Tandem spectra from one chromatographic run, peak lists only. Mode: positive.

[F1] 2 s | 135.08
main peaks: 107.0858 119.0857 135.0804
other peaks: 105.0701 107.0494 109.0648 117.0701

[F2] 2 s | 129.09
main peaks: 111.0807 129.0909
other peaks: 101.0601 111.0446 111.1166

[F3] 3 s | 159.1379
main peaks: 103.0759 117.0697 159.1376
other peaks: 131.0494 144.0565

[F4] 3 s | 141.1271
main peaks: 123.0805 123.1169 141.1276
other peaks: 120.9862

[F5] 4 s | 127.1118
main peaks: 109.0650 109.1014 127.1118
other peaks: 109.0290

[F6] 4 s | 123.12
main peaks: 105.0339 123.1169
other peaks: 105.0449 108.0570

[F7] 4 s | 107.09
main peaks: 105.0449 105.0702

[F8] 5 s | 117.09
main peaks: 115.0544 117.0911
other peaks: 110.7457

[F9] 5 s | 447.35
main peaks: 167.0552 361.0262
other peaks: 149.0450 169.0520 195.8899 225.2349 245.1443 344.9932 359.0274 360.0312

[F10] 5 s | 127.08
main peaks: 109.0651 109.1014

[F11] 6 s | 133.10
main peaks: 105.0701 133.1010
other peaks: 115.0546 131.0859

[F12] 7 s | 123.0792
main peaks: 105.0337 123.0800
other peaks: 112.9482

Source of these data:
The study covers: Homo sapiens, Felis catus
Acquired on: qExactive
This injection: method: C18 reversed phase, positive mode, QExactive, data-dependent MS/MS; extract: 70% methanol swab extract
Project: Fermentation Festival Samples GNPS
